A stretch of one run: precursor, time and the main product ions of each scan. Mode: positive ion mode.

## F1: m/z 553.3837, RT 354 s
[214.1546] 31; [223.8596] 28; [227.0347] 39; [235.2448] 25; [273.2608] 30; [289.2409] 52; [375.3184] 26; [377.3344] 26; [422.1849] 25; [431.2746] 27; [432.4027] 27; [433.3672] 29; [433.4154] 31; [439.7321] 27; [439.8763] 27; [470.4557] 26; [473.3565] 31; [479.8451] 25; [515.4539] 37; [517.4587] 40; [548.0706] 28; [550.5771] 105; [550.6252] 595; [550.6979] 30; [551.4038] 31; [551.4636] 34; [551.6262] 167; [553.3812] 1000

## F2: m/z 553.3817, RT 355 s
[80.9476] 9; [101.0948] 12; [115.1118] 13; [133.0226] 9; [141.1274] 25; [173.1490] 9; [174.1627] 8; [175.0364] 10; [195.0645] 12; [201.1657] 11; [233.1267] 12; [246.2234] 8; [318.7658] 8; [397.6885] 12; [401.3349] 14; [450.3702] 10; [473.4635] 11; [487.4423] 16; [498.4418] 11; [501.4740] 13; [504.8464] 9; [515.4428] 17; [550.6298] 173; [550.8728] 13; [551.3564] 30; [551.4011] 9; [551.6324] 51; [553.3807] 1000

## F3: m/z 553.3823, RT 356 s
[81.0297] 10; [173.1546] 31; [174.1559] 7; [175.1594] 5; [186.1322] 9; [243.1855] 7; [301.2287] 5; [389.2487] 6; [532.4510] 8; [550.6285] 74; [551.4766] 5; [551.5069] 5; [551.6266] 32; [553.3817] 1000

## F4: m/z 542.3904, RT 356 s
[81.0309] 635; [99.0773] 84; [101.0949] 143; [115.1128] 1000; [117.0891] 255; [151.1110] 104; [151.1473] 94; [173.1519] 910; [174.1467] 86; [175.1347] 203; [185.1283] 319; [214.1543] 400; [231.1962] 261; [233.1753] 129; [249.2068] 183; [255.1551] 116; [261.1425] 137; [272.2034] 197; [273.1700] 108; [302.2209] 84; [311.2975] 100; [325.2173] 94; [371.2503] 96; [419.3552] 96; [485.4289] 100; [487.3285] 137; [487.4457] 88; [540.5395] 149

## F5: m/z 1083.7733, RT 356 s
[238.8488] 9; [245.9555] 7; [269.1666] 7; [413.2704] 9; [465.3301] 7; [517.4161] 11; [580.3593] 7; [588.2431] 9; [590.3980] 11; [619.4823] 7; [651.4080] 10; [708.9770] 10; [725.4058] 11; [748.8723] 7; [783.5092] 7; [807.1476] 7; [810.4022] 12; [844.4431] 12; [866.1858] 8; [960.9249] 7; [1033.2350] 7; [1058.8038] 7; [1062.0057] 9; [1069.0771] 7; [1079.7424] 7; [1080.8000] 22; [1081.7727] 12; [1083.7721] 1000

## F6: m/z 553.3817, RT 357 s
[115.1113] 7; [173.1540] 7; [214.1527] 8; [550.6298] 44; [551.6283] 22; [553.3821] 1000

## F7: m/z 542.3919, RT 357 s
[81.0312] 1000; [82.0345] 143; [101.0950] 139; [115.1116] 800; [117.0943] 186; [173.1525] 924; [174.1575] 224; [175.1301] 234; [185.1344] 635; [213.9870] 93; [214.1517] 319; [215.1590] 103; [231.1958] 302; [243.1726] 209; [284.2809] 91; [290.2421] 86; [311.2214] 139; [317.2063] 139; [321.2425] 97; [369.2570] 295; [371.2375] 380; [376.9629] 89; [427.3091] 122; [429.2835] 319; [485.3436] 124; [487.3160] 131; [503.3491] 95; [540.5296] 167

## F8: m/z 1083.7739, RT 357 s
[115.1092] 8; [116.1100] 6; [173.1535] 23; [231.1944] 6; [232.1990] 5; [301.0160] 8; [348.2252] 6; [391.1884] 7; [483.1324] 5; [525.3716] 6; [579.0264] 6; [579.7104] 7; [595.6687] 6; [601.5477] 6; [620.5126] 5; [698.9535] 7; [763.3786] 13; [778.5500] 10; [780.6993] 6; [831.3411] 6; [915.1603] 5; [1007.9470] 6; [1061.6294] 10; [1079.8273] 26; [1080.8180] 17; [1081.7661] 7; [1081.8396] 8; [1083.7717] 1000

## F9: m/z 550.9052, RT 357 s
[81.0308] 580; [97.1029] 217; [115.1111] 1000; [173.1495] 514; [174.1556] 354; [185.1336] 321; [214.1560] 892; [231.1930] 467; [272.1945] 382; [397.2597] 203; [479.7739] 198; [511.3039] 255; [533.4589] 250; [541.1080] 231; [543.3870] 198; [548.3801] 217

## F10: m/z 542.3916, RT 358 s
[81.0308] 802; [99.0796] 45; [101.0972] 84; [115.1108] 1000; [117.0899] 216; [118.0931] 69; [173.1533] 867; [174.1554] 59; [175.1298] 158; [185.1338] 566; [214.1537] 418; [231.1933] 252; [233.1806] 100; [243.1762] 222; [272.1958] 65; [289.2385] 98; [311.2241] 42; [347.2793] 106; [369.2660] 108; [371.2405] 129; [387.2801] 74; [427.3057] 48; [429.2819] 92; [445.3144] 51; [486.3513] 43; [501.3387] 52; [503.3394] 62; [540.5452] 68

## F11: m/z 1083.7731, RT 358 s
[174.1548] 6; [209.0913] 7; [303.1524] 6; [389.9573] 6; [480.3015] 7; [546.6152] 6; [615.4037] 10; [619.4904] 9; [663.0746] 7; [665.3386] 7; [668.4122] 6; [696.4964] 7; [707.6141] 6; [712.0080] 6; [759.3531] 9; [840.4065] 6; [847.8594] 5; [857.9017] 6; [920.5278] 6; [924.2204] 7; [959.5679] 6; [1076.1857] 5; [1079.8059] 18; [1080.0104] 7; [1080.8191] 17; [1081.7601] 17; [1081.9894] 6; [1083.7780] 1000

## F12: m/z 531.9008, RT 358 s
[80.9482] 92; [99.0820] 284; [101.0965] 155; [115.0733] 136; [115.1116] 704; [117.0901] 1000; [123.0444] 70; [173.1536] 427; [175.1346] 200; [217.2019] 54; [233.1726] 139; [233.7377] 82; [282.2780] 80; [299.0678] 122; [325.7953] 61; [363.7875] 59; [364.7757] 80; [381.7925] 73; [401.3386] 73; [408.2982] 87; [408.7803] 61; [455.8885] 75; [486.4561] 54; [487.7745] 66; [498.3688] 63; [517.4638] 108; [518.4577] 63; [529.3534] 59

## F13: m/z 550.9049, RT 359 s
[81.0306] 576; [115.1103] 814; [117.0911] 216; [173.1530] 1000; [185.1356] 251; [214.1554] 414; [215.1566] 122; [231.1993] 155; [233.1751] 127; [243.1759] 404; [272.7007] 114; [289.2359] 208; [297.0615] 119; [331.2181] 114; [378.0003] 117; [503.8541] 114; [511.3007] 145

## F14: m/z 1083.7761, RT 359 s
[173.1561] 10; [174.1552] 14; [175.1346] 7; [285.1645] 6; [301.9973] 8; [361.2382] 8; [379.4538] 10; [562.9942] 7; [578.3007] 6; [596.5654] 5; [619.4878] 12; [643.4293] 10; [723.1136] 7; [748.7419] 5; [765.3918] 9; [793.3135] 6; [820.7586] 5; [868.6622] 6; [900.7098] 6; [1022.0941] 6; [1023.2026] 7; [1066.5452] 8; [1074.5291] 8; [1079.8064] 7; [1080.8110] 9; [1081.7573] 25; [1081.8527] 6; [1083.7748] 1000

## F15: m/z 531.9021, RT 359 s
[99.0804] 340; [115.0741] 90; [115.1114] 446; [116.1117] 71; [117.0917] 1000; [173.1554] 280; [174.1597] 122; [175.1330] 514; [176.1279] 122; [189.1257] 103; [222.9830] 82; [231.1933] 117; [233.1721] 84; [252.8613] 139; [260.9388] 168; [273.7469] 87; [275.2704] 76; [279.0898] 133; [282.2727] 106; [288.8281] 68; [304.9745] 103; [446.7176] 71; [449.0208] 71; [453.7978] 92; [488.0681] 76; [500.4485] 87; [517.4351] 106; [530.3923] 76

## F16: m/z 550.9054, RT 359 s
[81.0304] 542; [115.1118] 721; [117.0893] 472; [173.1541] 1000; [185.1350] 393; [207.1750] 333; [214.1523] 323; [233.1739] 209; [243.1784] 313; [272.1924] 512; [377.3482] 209; [435.3850] 244; [487.3219] 293; [511.2927] 279; [535.2162] 229; [549.2969] 249; [549.3597] 254

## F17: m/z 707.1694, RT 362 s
[114.0053] 17; [209.0258] 18; [223.0671] 38; [225.0587] 31; [264.1038] 18; [268.9955] 22; [273.1934] 19; [283.0661] 18; [297.0833] 19; [298.0930] 19; [355.0693] 24; [356.0624] 31; [357.0557] 19; [359.0338] 38; [361.0159] 21; [372.1093] 33; [373.1024] 35; [377.0967] 17; [393.1453] 22; [431.0729] 33; [450.1389] 18; [640.9048] 18; [641.2897] 16; [641.5162] 16; [687.7352] 21; [704.5769] 21; [705.5515] 21; [707.1679] 1000

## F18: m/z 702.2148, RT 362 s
[223.0630] 366; [224.0619] 217; [225.0513] 159; [266.9967] 129; [281.0479] 144; [282.0548] 220; [299.0712] 134; [316.8591] 104; [341.0183] 278; [355.0685] 901; [356.0644] 280; [357.0684] 346; [359.0253] 354; [361.0287] 101; [371.0987] 1000; [372.0990] 386; [373.0857] 134; [374.0948] 154; [429.0566] 121; [429.0953] 245; [445.1132] 419; [446.1165] 217; [447.1240] 237; [537.4911] 109; [560.5154] 222; [605.0798] 114; [663.4518] 270; [690.9697] 106

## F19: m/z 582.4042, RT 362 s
[77.0739] 21; [83.0836] 24; [133.0871] 24; [188.9087] 20; [208.1020] 21; [281.2900] 23; [299.1415] 180; [300.1530] 32; [325.3146] 21; [326.2649] 25; [369.3539] 25; [381.3001] 20; [392.7971] 24; [421.3994] 21; [435.3335] 34; [445.2734] 24; [445.3678] 20; [449.3649] 26; [494.0179] 40; [515.4879] 37; [526.4571] 22; [534.3387] 23; [561.4898] 23; [563.4822] 24; [567.4517] 22; [579.3304] 36; [579.4894] 81; [582.4042] 1000

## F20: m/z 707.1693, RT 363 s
[101.0589] 18; [223.0623] 36; [224.0623] 49; [225.0484] 25; [266.9971] 21; [282.2759] 20; [298.0879] 29; [299.0810] 30; [355.0676] 23; [356.0724] 35; [357.0740] 47; [358.0682] 26; [359.0681] 20; [361.0194] 23; [371.1142] 23; [372.1017] 29; [373.0989] 27; [374.0990] 18; [375.0760] 18; [392.1083] 18; [446.1435] 28; [532.8196] 18; [541.0884] 21; [563.3522] 18; [625.8613] 20; [644.9962] 18; [703.4561] 27; [707.1688] 1000

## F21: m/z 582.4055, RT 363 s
[115.1132] 34; [135.1148] 23; [173.1545] 46; [185.8848] 16; [214.1579] 29; [218.9188] 16; [243.1672] 15; [267.2346] 17; [272.1901] 14; [272.7003] 14; [282.2702] 17; [299.1399] 55; [309.1222] 14; [390.7798] 16; [446.3727] 14; [511.3176] 13; [513.4641] 27; [513.9763] 16; [520.8199] 17; [527.3912] 13; [537.5280] 16; [561.4819] 27; [562.4970] 24; [572.4153] 14; [579.5166] 19; [580.3713] 17; [580.4079] 22; [582.4008] 1000

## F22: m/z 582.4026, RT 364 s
[81.0297] 18; [115.1119] 20; [173.1525] 13; [174.1566] 9; [185.1328] 9; [214.1523] 5; [258.8197] 12; [272.1952] 7; [299.1373] 24; [429.2820] 6; [537.5471] 8; [549.3967] 6; [552.6812] 6; [561.4894] 7; [571.9094] 12; [572.9078] 6; [575.7057] 6; [575.9768] 5; [580.4351] 9; [582.4021] 1000

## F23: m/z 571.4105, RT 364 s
[81.0304] 969; [96.0925] 90; [101.0952] 175; [115.1105] 709; [116.1158] 105; [117.0902] 396; [173.1536] 1000; [175.1354] 162; [185.1368] 553; [199.9662] 90; [214.1536] 221; [231.1910] 324; [233.1733] 182; [243.1719] 105; [272.1915] 93; [312.2993] 93; [319.2327] 131; [330.2507] 121; [371.2380] 90; [387.2754] 121; [429.2797] 188; [446.3118] 90; [448.2585] 108; [458.8933] 108; [545.3561] 134; [568.5591] 136; [569.3252] 116; [569.5716] 90

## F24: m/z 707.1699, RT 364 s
[148.0701] 45; [227.0333] 50; [269.9940] 56; [283.8518] 50; [288.7825] 55; [298.0831] 51; [342.0230] 53; [344.0068] 71; [355.0698] 113; [357.0662] 66; [359.0266] 80; [364.7484] 68; [369.7957] 59; [373.1095] 193; [431.0889] 50; [445.1184] 122; [447.1098] 55; [561.5930] 56; [567.2317] 61; [569.3905] 55; [582.9062] 88; [619.4983] 101; [622.4840] 55; [643.9996] 50; [646.4220] 50; [653.4086] 51; [704.3093] 47; [707.1721] 1000

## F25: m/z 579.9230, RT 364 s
[81.0328] 366; [81.0714] 505; [101.0943] 723; [115.1115] 604; [173.1586] 396; [185.1314] 416; [214.1555] 901; [272.1946] 366; [297.2448] 416; [299.1409] 624; [307.2609] 436; [384.9395] 376; [405.3731] 436; [429.2674] 356; [442.1710] 366; [443.1435] 356; [489.7786] 396; [559.4830] 386; [561.4867] 990; [562.4938] 574; [577.3834] 456; [579.9196] 1000

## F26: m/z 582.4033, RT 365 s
[173.1532] 18; [185.1340] 18; [243.1764] 5; [300.1368] 5; [579.4547] 6; [582.4029] 1000

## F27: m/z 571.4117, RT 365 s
[81.0305] 583; [97.0992] 219; [115.1119] 668; [116.1152] 168; [117.0904] 603; [159.1394] 150; [173.1547] 1000; [174.1561] 304; [185.1343] 490; [193.0364] 111; [214.1559] 524; [219.1833] 93; [231.1955] 427; [233.1769] 304; [243.1753] 217; [279.2353] 113; [284.8124] 103; [289.2357] 138; [299.2594] 87; [311.2132] 158; [344.7735] 109; [371.2418] 128; [372.2398] 103; [427.3011] 190; [429.2868] 144; [445.3137] 148; [557.4542] 87; [571.4106] 89

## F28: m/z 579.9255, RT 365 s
[81.0311] 237; [115.1096] 1000; [123.1160] 219; [173.1547] 646; [185.1327] 474; [214.1569] 1000; [231.1923] 377; [265.2127] 223; [272.2007] 777; [301.2184] 302; [330.2409] 484; [347.2893] 242; [405.3254] 381; [419.3936] 437; [435.3438] 265; [439.2027] 219; [477.3993] 279; [537.5318] 386; [544.4732] 260; [559.4645] 405; [560.6390] 233; [567.5375] 219; [571.5662] 284; [577.4843] 219

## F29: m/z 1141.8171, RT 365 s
[256.8252] 26; [261.1419] 25; [343.2208] 23; [378.9831] 23; [382.8050] 20; [383.7784] 24; [419.1893] 30; [468.4670] 22; [478.6925] 33; [559.5226] 26; [575.4983] 32; [611.6477] 21; [652.4108] 22; [666.8584] 19; [671.0101] 23; [710.1602] 31; [719.4316] 30; [750.3162] 20; [804.3300] 30; [816.1445] 23; [973.1586] 24; [1021.1077] 20; [1066.2021] 36; [1069.6721] 22; [1106.9424] 21; [1119.2825] 43; [1137.8186] 20; [1141.8169] 1000

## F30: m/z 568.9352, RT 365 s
[81.0310] 376; [101.0957] 138; [115.1115] 329; [117.0938] 79; [173.1541] 1000; [174.1565] 80; [184.0726] 55; [185.1330] 64; [214.1544] 78; [231.1192] 97; [235.1562] 64; [243.1766] 70; [271.1778] 64; [309.3225] 58; [310.2501] 53; [310.3075] 94; [311.2137] 64; [369.2591] 83; [387.2879] 100; [427.3035] 76; [429.2870] 96; [486.3464] 121; [487.3169] 58; [503.3425] 60; [543.3878] 64; [545.3599] 118; [565.5706] 87; [566.5617] 49

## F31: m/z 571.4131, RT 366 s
[81.0311] 511; [82.0349] 63; [101.0962] 85; [115.0746] 98; [115.1111] 736; [117.0910] 339; [118.0972] 58; [173.1534] 1000; [174.1553] 126; [175.1348] 143; [185.1356] 644; [214.1559] 804; [217.1776] 59; [231.1971] 315; [233.1737] 174; [234.1801] 84; [243.1753] 126; [272.1949] 249; [272.7002] 56; [347.2803] 81; [369.2584] 190; [371.2416] 193; [427.3006] 137; [429.2835] 215; [445.3139] 79; [485.3460] 120; [543.3852] 101; [569.5699] 66

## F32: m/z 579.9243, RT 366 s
[81.0313] 294; [115.0761] 255; [115.1117] 911; [127.9388] 375; [129.9453] 200; [173.1534] 1000; [185.1342] 434; [214.1560] 689; [217.1925] 357; [231.1973] 515; [233.1713] 438; [243.1781] 340; [272.1984] 230; [340.9618] 200; [347.2843] 234; [387.2830] 221; [419.3893] 357; [456.6817] 230; [537.5357] 298; [541.8869] 217; [542.4676] 230; [560.4830] 251; [561.4044] 196; [561.4991] 247; [572.9151] 349; [575.5025] 230; [577.4251] 243; [577.4667] 617

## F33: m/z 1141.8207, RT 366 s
[198.9171] 20; [231.1879] 22; [271.1687] 34; [312.0445] 20; [328.8529] 18; [355.0579] 23; [559.0877] 19; [578.8766] 24; [606.0883] 21; [683.7067] 19; [707.3801] 18; [746.3749] 18; [749.4032] 28; [749.4985] 15; [813.0287] 15; [829.6779] 21; [893.7908] 38; [953.9894] 15; [959.0438] 19; [970.8278] 16; [978.1128] 27; [983.3008] 24; [1024.5907] 17; [1027.8324] 19; [1038.9600] 17; [1138.8684] 40; [1139.8462] 20; [1141.8188] 1000

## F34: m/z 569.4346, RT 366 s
[81.0307] 610; [99.0820] 161; [101.0920] 171; [115.1113] 742; [117.0906] 441; [173.1525] 1000; [174.1566] 181; [175.1343] 179; [185.1355] 517; [214.1544] 550; [231.1939] 340; [233.1757] 180; [243.1762] 165; [255.1651] 55; [273.1603] 61; [289.2341] 84; [311.2198] 137; [369.2634] 78; [371.2414] 106; [427.3089] 86; [429.2915] 151; [430.2783] 75; [436.0604] 59; [486.3574] 77; [543.3865] 120; [546.3649] 64; [561.4074] 77; [567.3177] 70

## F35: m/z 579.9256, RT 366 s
[81.0308] 328; [115.1113] 1000; [117.0897] 226; [173.1524] 699; [185.1345] 194; [214.1573] 499; [231.1951] 248; [243.1758] 273; [249.2090] 119; [272.1938] 205; [371.2496] 117; [435.3472] 127; [541.4584] 165; [559.4742] 172; [560.4689] 106; [571.4116] 202; [577.4991] 183; [579.9238] 580

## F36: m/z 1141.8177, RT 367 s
[115.1124] 27; [174.1573] 20; [228.9698] 18; [445.1528] 18; [518.6957] 27; [522.1058] 16; [551.7776] 20; [553.4154] 18; [560.5228] 16; [663.4359] 21; [680.3278] 21; [699.6045] 19; [702.4349] 15; [724.9831] 26; [741.5274] 24; [760.7425] 20; [856.9409] 23; [884.5646] 18; [901.6882] 17; [958.8035] 23; [963.0240] 22; [1036.0171] 22; [1098.6785] 16; [1109.0868] 18; [1139.0608] 17; [1139.2102] 16; [1139.8073] 34; [1141.8179] 1000

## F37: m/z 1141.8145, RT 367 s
[231.1904] 30; [248.1193] 24; [251.1354] 20; [254.8069] 27; [329.1313] 34; [444.9087] 17; [446.7347] 18; [468.0570] 26; [485.7604] 22; [507.0860] 28; [521.9371] 17; [657.7968] 20; [661.4324] 20; [743.2357] 21; [757.2664] 33; [811.9999] 20; [884.6871] 29; [911.3887] 24; [917.3247] 22; [955.7601] 24; [962.3256] 27; [1000.7320] 17; [1056.4767] 22; [1060.0243] 26; [1095.0382] 22; [1122.6354] 27; [1138.8666] 53; [1141.8167] 1000

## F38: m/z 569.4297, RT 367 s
[80.9519] 75; [81.0320] 508; [99.0817] 85; [115.0729] 65; [115.1122] 545; [116.1136] 57; [117.0898] 205; [173.1534] 1000; [174.1578] 74; [175.1339] 138; [185.1345] 571; [214.1559] 462; [231.1958] 293; [243.1754] 151; [272.1955] 165; [287.2242] 93; [291.2238] 66; [369.2635] 106; [371.2391] 79; [387.2713] 77; [398.8670] 52; [399.2036] 52; [429.2796] 140; [445.3069] 59; [469.1958] 52; [487.3165] 61; [503.3640] 56; [543.4012] 56

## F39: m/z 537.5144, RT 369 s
[281.2949] 370; [282.2788] 1000; [283.2832] 160; [299.3057] 475; [300.3081] 75; [310.3102] 30

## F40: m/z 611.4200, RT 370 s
[115.1114] 80; [215.1288] 57; [231.1960] 59; [246.2280] 76; [310.8588] 67; [327.9222] 63; [331.1824] 111; [344.7582] 61; [355.0692] 90; [357.2986] 65; [384.8833] 57; [402.7260] 101; [410.0902] 69; [437.2116] 111; [559.5204] 61; [570.3829] 59; [576.9738] 57; [578.4036] 55; [581.7908] 82; [582.3989] 187; [582.9361] 71; [600.4280] 132; [607.2440] 61; [608.2969] 57; [609.2972] 157; [609.3338] 145; [609.5623] 63; [611.4241] 1000

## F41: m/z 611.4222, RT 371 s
[95.0860] 19; [189.0481] 25; [218.8564] 22; [265.0445] 21; [285.8336] 34; [293.2456] 36; [305.9779] 31; [310.3285] 24; [312.9235] 19; [337.1745] 30; [339.1416] 31; [391.2492] 19; [398.7451] 23; [437.2023] 27; [499.2625] 27; [503.4669] 31; [526.2440] 72; [542.5078] 20; [543.3255] 28; [551.3150] 28; [553.3455] 20; [566.6004] 22; [573.3727] 26; [593.3772] 27; [609.2498] 20; [609.3406] 205; [609.3939] 31; [611.4223] 1000

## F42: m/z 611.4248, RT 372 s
[80.9479] 12; [81.0300] 11; [98.0510] 11; [156.9777] 9; [161.1165] 9; [214.1569] 9; [247.1571] 10; [273.0564] 9; [281.0561] 9; [301.2196] 12; [310.9353] 11; [347.2514] 9; [361.2352] 9; [396.8774] 9; [430.0196] 8; [471.3384] 11; [508.8338] 9; [541.5025] 9; [566.5659] 9; [570.3717] 10; [595.3780] 8; [600.4373] 16; [608.3770] 11; [608.9495] 19; [609.3519] 34; [609.4587] 19; [609.9150] 9; [611.4229] 1000

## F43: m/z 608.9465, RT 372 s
[82.9433] 825; [115.1105] 825; [158.9705] 772; [173.1270] 614; [173.1524] 737; [175.1305] 562; [191.0445] 702; [191.1416] 526; [217.9269] 562; [272.7076] 597; [281.8022] 491; [321.1198] 544; [330.2333] 667; [337.1987] 491; [340.3910] 491; [432.3886] 702; [511.2142] 544; [527.4749] 526; [560.8022] 719; [561.7933] 597; [561.9090] 807; [567.2930] 631; [568.3726] 509; [569.2816] 719; [575.5019] 790; [603.8154] 719; [604.5460] 614; [608.9523] 1000

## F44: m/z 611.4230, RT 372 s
[80.9503] 7; [81.0312] 6; [115.1100] 6; [117.0900] 8; [164.9507] 6; [173.1516] 21; [185.1351] 8; [214.1511] 14; [243.1893] 7; [272.2011] 6; [279.2278] 8; [332.2227] 6; [388.8813] 7; [411.7134] 7; [506.3443] 6; [513.1184] 7; [557.4932] 6; [573.3872] 7; [600.9454] 10; [601.4335] 9; [608.5302] 7; [608.9416] 8; [609.3370] 12; [609.3984] 6; [609.4507] 10; [611.4241] 1000

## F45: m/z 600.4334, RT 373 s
[80.9542] 152; [81.0299] 448; [99.0794] 128; [107.9643] 122; [115.0806] 119; [115.1128] 790; [117.0883] 216; [173.1537] 1000; [174.1451] 210; [176.1385] 149; [185.1318] 326; [214.1562] 677; [227.1211] 128; [231.1939] 503; [232.1926] 140; [243.1754] 427; [252.1842] 119; [272.2003] 223; [281.2546] 156; [299.2728] 146; [311.2160] 140; [317.2014] 156; [328.9459] 128; [371.2441] 131; [429.2886] 140; [487.3298] 143; [559.3862] 180; [597.4191] 177

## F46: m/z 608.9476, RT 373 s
[101.0964] 165; [115.0748] 203; [115.1152] 574; [173.1516] 1000; [185.1337] 211; [209.0831] 186; [214.1548] 756; [235.1635] 169; [243.1742] 364; [264.2650] 153; [271.7493] 145; [272.7016] 203; [311.2199] 165; [314.0026] 165; [315.9506] 141; [324.8954] 165; [371.2388] 165; [371.8287] 145; [406.2272] 157; [494.3219] 141; [518.7839] 182; [584.3427] 211; [590.8503] 165; [605.4156] 145

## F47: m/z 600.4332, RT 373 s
[81.0307] 764; [101.0950] 203; [115.1106] 1000; [116.1158] 238; [117.0918] 500; [173.1537] 799; [174.1551] 122; [175.1363] 122; [177.1195] 67; [182.1316] 65; [185.1338] 811; [206.0070] 67; [214.1552] 721; [231.1967] 439; [233.1779] 134; [243.1756] 191; [272.2021] 189; [289.2347] 97; [311.2201] 100; [322.9676] 75; [348.2808] 95; [369.2584] 128; [371.2401] 111; [403.3650] 67; [428.3022] 67; [429.2767] 165; [487.3229] 85; [546.1855] 71

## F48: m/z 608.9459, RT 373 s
[115.1105] 638; [173.1505] 406; [185.1358] 518; [214.1577] 1000; [215.1564] 174; [231.1951] 177; [233.0215] 149; [243.1741] 203; [244.1743] 141; [281.2433] 170; [389.2435] 181; [417.1941] 141; [532.4555] 192; [568.9886] 243; [577.2534] 167; [581.8018] 163; [586.1667] 196; [604.1919] 134; [605.6071] 228; [608.9489] 670

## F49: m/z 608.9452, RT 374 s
[115.1106] 660; [117.0919] 518; [173.1567] 683; [174.1537] 223; [185.1271] 191; [214.1563] 1000; [231.1885] 162; [233.1776] 220; [243.1797] 259; [255.1576] 178; [272.2011] 249; [272.6965] 214; [289.2348] 240; [371.2468] 207; [545.3629] 430; [599.2725] 165; [600.9627] 210; [607.1776] 168; [608.9514] 706

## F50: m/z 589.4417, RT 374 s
[83.0176] 96; [101.0959] 104; [115.1106] 533; [116.1144] 122; [117.0910] 1000; [123.0831] 110; [133.0857] 104; [137.1039] 119; [151.1596] 107; [173.1527] 197; [174.1532] 133; [175.1322] 441; [176.1366] 113; [231.1610] 90; [233.1749] 356; [283.1639] 122; [284.8083] 99; [291.2104] 125; [299.1347] 174; [309.3338] 174; [310.3088] 441; [327.3328] 359; [367.2756] 191; [445.3866] 104; [473.3527] 96; [586.0298] 104; [587.5113] 148; [587.5555] 568

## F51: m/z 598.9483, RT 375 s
[81.0310] 906; [101.0951] 164; [115.1108] 775; [117.0899] 181; [159.1368] 101; [173.1540] 1000; [174.1532] 155; [175.1363] 121; [185.1340] 425; [214.1546] 724; [231.1971] 468; [232.1966] 85; [233.1740] 160; [243.1766] 169; [272.1953] 178; [273.6977] 73; [289.2423] 121; [301.1713] 72; [311.2310] 86; [313.2018] 88; [347.2762] 143; [369.2610] 161; [387.2712] 77; [388.2695] 99; [427.3062] 78; [429.2866] 144; [487.3182] 96; [487.3537] 77

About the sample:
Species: Homo sapiens
Acquired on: maXis
Dataset: DrugMetabolism
MassIVE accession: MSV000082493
